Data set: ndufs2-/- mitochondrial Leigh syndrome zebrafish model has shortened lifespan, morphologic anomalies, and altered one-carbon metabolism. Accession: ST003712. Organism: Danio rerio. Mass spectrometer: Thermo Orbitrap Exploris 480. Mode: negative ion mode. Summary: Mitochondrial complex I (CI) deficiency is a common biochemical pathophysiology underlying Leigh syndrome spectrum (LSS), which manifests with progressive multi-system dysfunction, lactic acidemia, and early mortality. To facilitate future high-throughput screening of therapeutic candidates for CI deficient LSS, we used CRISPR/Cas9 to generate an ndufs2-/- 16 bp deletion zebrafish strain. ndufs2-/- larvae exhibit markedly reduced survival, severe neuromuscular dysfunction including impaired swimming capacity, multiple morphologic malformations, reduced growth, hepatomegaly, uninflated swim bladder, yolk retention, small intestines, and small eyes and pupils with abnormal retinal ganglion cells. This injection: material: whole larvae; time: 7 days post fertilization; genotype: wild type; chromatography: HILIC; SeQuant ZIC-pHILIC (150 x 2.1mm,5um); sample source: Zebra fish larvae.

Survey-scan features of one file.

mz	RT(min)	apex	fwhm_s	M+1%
590.979	9.50	3.6e5	7	-
841.435	9.50	2.5e5	13	-
643.027	9.50	1.4e5	10	-
505.999	9.52	1.5e6	14	-
787.989	9.52	1.4e6	9	27
134.048	9.52	1.2e6	6	-
766.020	9.52	7.9e5	7	-
241.218	9.52	7.9e5	308	-
646.989	9.52	5.5e5	7	47
657.974	9.52	5.1e5	7	-
912.473	9.52	3.6e5	9	-
590.987	9.52	3.2e5	13	-
314.019	9.52	3.1e5	16	-
241.181	9.52	2.5e5	13	-
286.478	9.52	2.5e5	7	-
226.778	9.52	2.4e5	17	-
367.487	9.52	2.2e5	10	-
584.937	9.52	2.0e5	13	-
506.022	9.52	1.9e5	11	-
221.067	9.52	1.5e5	16	-
509.946	9.52	1.5e5	14	-
576.947	9.55	1.1e6	14	48
408.012	9.55	7.8e5	14	-
830.446	9.55	6.2e5	13	62
252.993	9.55	3.7e5	13	-
301.977	9.55	3.4e5	10	-
226.777	9.55	3.1e5	16	-
281.964	9.55	3.1e5	14	-
800.934	9.55	3.0e5	13	-
911.473	9.55	2.8e5	7	-
1094.930	9.55	2.8e5	14	97
257.240	9.55	2.6e5	29	-
157.124	9.55	2.3e5	374	-
275.089	9.55	1.3e5	7	-
809.971	9.55	1.1e5	7	-
285.479	9.57	1.9e6	9	48
392.904	9.57	1.9e6	13	9
184.011	9.57	1.6e6	16	16
312.464	9.57	1.6e6	11	-
1035.456	9.57	1.2e6	10	189
